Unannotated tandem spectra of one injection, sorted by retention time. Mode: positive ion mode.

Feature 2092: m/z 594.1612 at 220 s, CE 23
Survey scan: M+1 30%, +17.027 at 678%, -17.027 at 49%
mass:
73.903; 81.005; 184.073; 449.832; 506.087; 577.133
height:
57; 53; 100; 53; 54; 91

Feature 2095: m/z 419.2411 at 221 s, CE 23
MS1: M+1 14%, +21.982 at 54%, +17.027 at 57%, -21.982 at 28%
mass:
138.040; 173.848; 201.209; 251.793; 419.240
height:
2; 2; 3; 3; 100

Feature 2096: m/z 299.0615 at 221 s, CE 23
mass:
62.017; 137.042; 170.924; 199.073; 212.064; 299.062
height:
35; 41; 33; 52; 29; 100

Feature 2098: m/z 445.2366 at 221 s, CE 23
mass:
63.906; 69.096; 136.965; 151.956; 213.057; 235.789; 359.029; 445.237
height:
10; 9; 10; 11; 11; 12; 26; 100

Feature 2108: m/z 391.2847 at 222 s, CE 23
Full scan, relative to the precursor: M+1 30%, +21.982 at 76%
mass:
97.869; 117.860; 135.870; 172.156; 197.148; 238.260; 243.099; 243.918; 340.827
height:
94; 92; 88; 83; 92; 83; 93; 100; 95

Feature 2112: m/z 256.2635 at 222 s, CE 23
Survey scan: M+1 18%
mass:
256.263
height:
100

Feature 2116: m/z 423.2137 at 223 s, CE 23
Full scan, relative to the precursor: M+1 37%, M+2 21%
mass:
100.130; 202.089; 423.214
height:
7; 15; 100

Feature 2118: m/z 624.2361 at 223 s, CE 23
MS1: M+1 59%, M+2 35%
mass:
72.070; 91.461; 103.542; 159.641; 181.445; 212.914; 377.520; 617.759
height:
99; 77; 84; 94; 83; 95; 100; 95

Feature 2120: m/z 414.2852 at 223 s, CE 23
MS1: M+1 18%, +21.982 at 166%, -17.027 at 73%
mass:
95.119; 126.151; 345.104
height:
95; 100; 90

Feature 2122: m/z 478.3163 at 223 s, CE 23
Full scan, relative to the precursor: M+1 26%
mass:
54.083; 67.087; 71.951; 81.006; 81.911; 158.022; 207.915; 350.730; 425.092
height:
100; 84; 85; 82; 85; 92; 97; 90; 85

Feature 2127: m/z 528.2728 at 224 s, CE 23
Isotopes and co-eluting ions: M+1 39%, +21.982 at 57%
mass:
69.949; 77.928; 79.911; 252.927; 257.051; 364.258; 387.254; 426.442; 498.071
height:
79; 75; 74; 80; 70; 86; 100; 83; 84

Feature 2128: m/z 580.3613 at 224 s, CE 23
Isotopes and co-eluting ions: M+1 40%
mass:
66.931; 107.115; 167.190; 184.073; 220.002; 225.094; 326.400; 368.076; 417.339; 506.286; 559.557; 580.360
height:
19; 20; 17; 100; 16; 16; 18; 18; 18; 18; 17; 28

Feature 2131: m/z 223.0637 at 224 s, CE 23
mass:
104.016; 110.958; 163.109; 166.118; 223.064
height:
9; 9; 9; 10; 100

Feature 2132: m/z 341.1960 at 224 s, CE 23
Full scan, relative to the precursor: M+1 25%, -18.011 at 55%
mass:
103.882; 173.096; 184.794
height:
100; 90; 84

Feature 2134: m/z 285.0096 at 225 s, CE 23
mass:
79.078; 174.090; 227.774; 266.285; 267.122
height:
42; 41; 42; 100; 92

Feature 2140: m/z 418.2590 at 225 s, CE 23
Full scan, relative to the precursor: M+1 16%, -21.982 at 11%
mass:
68.084; 121.465; 123.613; 132.574; 194.670; 367.641; 368.601; 371.809
height:
91; 100; 87; 87; 89; 92; 88; 100

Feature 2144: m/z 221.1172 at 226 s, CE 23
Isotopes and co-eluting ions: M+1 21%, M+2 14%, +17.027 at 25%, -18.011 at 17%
mass:
90.977; 106.035; 184.933; 221.117
height:
14; 4; 5; 100

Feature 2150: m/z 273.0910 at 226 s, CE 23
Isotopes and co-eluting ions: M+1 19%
mass:
70.951; 273.091
height:
2; 100

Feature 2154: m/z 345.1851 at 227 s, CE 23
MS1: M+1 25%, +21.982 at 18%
mass:
59.443; 65.497; 91.459; 105.944; 115.572; 129.799; 157.373; 199.394
height:
81; 76; 92; 100; 79; 84; 80; 80

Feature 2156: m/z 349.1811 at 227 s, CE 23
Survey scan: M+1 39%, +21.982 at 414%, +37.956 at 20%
mass:
59.014; 81.089; 104.970; 161.845; 170.118; 331.785
height:
94; 89; 97; 87; 100; 92

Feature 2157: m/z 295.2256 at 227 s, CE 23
mass:
67.027; 147.844; 164.920; 217.101; 256.716; 295.225
height:
14; 15; 17; 23; 15; 100

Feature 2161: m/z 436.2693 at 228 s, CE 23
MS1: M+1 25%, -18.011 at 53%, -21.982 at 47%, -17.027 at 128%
mass:
65.086; 74.967; 85.087; 94.073; 116.002; 121.125; 137.867; 170.022; 171.827; 205.016; 380.668
height:
99; 83; 96; 80; 89; 85; 90; 100; 95; 87; 92

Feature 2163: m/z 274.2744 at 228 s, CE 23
mass:
51.371; 59.630; 66.837; 73.338; 101.576; 127.397; 147.811; 220.632; 245.503; 274.274
height:
8; 8; 8; 8; 7; 7; 9; 7; 8; 100

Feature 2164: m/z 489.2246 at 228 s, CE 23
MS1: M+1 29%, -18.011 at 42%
mass:
67.085; 75.044; 180.832; 213.893; 249.041; 436.136; 489.223
height:
8; 10; 9; 9; 9; 9; 100

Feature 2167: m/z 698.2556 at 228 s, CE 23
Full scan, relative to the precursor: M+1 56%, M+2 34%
mass:
199.804; 217.052; 221.084; 225.041; 239.094; 242.921; 287.716; 295.102; 369.121; 566.875; 622.401
height:
46; 42; 50; 41; 77; 42; 45; 86; 100; 50; 49

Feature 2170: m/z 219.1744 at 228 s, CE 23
mass:
63.044; 187.923; 219.174
height:
5; 6; 100

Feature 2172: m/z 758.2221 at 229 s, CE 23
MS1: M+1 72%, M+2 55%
mass:
89.071; 95.123; 149.045; 167.056; 169.034; 184.048; 221.084; 225.043; 239.095; 281.051; 295.104; 299.062; 341.018; 355.070; 359.028; 415.036; 429.089; 503.107; 631.026; 683.225; 706.670; 758.220
height:
3; 4; 8; 9; 4; 3; 14; 7; 13; 28; 6; 100; 10; 40; 27; 38; 61; 51; 4; 4; 4; 8

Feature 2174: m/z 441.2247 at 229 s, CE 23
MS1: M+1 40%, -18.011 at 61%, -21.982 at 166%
mass:
68.057; 92.025; 168.911; 280.109; 311.129; 377.917; 391.892; 423.382; 441.224
height:
4; 5; 4; 5; 6; 5; 4; 4; 100

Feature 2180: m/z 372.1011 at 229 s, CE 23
mass:
154.980; 162.022; 173.920; 308.160; 356.071
height:
22; 26; 29; 25; 100

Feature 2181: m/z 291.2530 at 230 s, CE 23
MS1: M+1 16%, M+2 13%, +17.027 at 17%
mass:
55.001; 158.981
height:
93; 100

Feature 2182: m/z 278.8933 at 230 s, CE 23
mass:
126.159; 233.052
height:
96; 100

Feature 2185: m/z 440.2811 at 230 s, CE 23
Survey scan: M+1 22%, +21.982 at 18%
mass:
83.902; 88.978; 111.059; 246.777; 311.130; 372.165
height:
13; 14; 15; 15; 100; 18

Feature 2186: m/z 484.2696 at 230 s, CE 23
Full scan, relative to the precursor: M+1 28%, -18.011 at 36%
mass:
80.926; 112.071; 133.831; 138.104; 166.098; 191.990; 287.268; 337.124; 484.276
height:
48; 67; 48; 52; 53; 55; 48; 50; 100

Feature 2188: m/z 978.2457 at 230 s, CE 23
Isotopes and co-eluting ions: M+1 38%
mass:
189.045; 193.050; 234.065; 301.675; 385.093; 727.873; 761.373; 782.701; 949.337; 961.218
height:
8; 19; 8; 8; 29; 8; 8; 10; 8; 100

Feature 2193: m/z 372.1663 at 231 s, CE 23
mass:
51.570; 66.497; 67.612; 94.135; 122.756; 128.505; 130.785; 148.585; 157.433; 163.299; 164.271; 167.451; 270.455; 356.071; 372.165
height:
8; 8; 8; 8; 9; 10; 8; 8; 8; 9; 8; 8; 8; 27; 100

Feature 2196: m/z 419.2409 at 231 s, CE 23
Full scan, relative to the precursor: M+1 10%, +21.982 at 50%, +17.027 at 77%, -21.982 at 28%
mass:
82.885; 118.042; 237.035; 419.240
height:
4; 5; 3; 100

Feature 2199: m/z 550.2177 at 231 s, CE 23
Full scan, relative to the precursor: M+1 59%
mass:
101.884; 136.155; 164.008; 187.861; 409.236; 461.949; 507.210
height:
49; 52; 73; 50; 100; 52; 94

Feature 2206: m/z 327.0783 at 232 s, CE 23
mass:
53.009; 130.097; 219.787; 235.245; 327.078
height:
17; 17; 15; 15; 100

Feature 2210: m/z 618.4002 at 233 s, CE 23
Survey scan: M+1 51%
mass:
65.492; 85.808; 100.399; 117.202; 197.990; 386.499
height:
81; 97; 79; 100; 97; 93

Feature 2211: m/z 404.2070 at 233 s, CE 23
mass:
93.029; 128.037; 171.828; 220.873; 305.169; 319.202; 385.281
height:
92; 92; 90; 83; 100; 88; 95

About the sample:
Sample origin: Homo sapiens
Acquired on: Thermo Orbitrap Exploris 240
Study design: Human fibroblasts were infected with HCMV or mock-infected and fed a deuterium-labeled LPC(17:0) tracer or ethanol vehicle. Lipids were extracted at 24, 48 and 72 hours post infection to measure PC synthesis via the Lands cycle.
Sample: material: cultured fibroblast cells; strain: HFF-hTERT fibroblasts; treatment: mock infection; time: 24 hours post infection
Dataset: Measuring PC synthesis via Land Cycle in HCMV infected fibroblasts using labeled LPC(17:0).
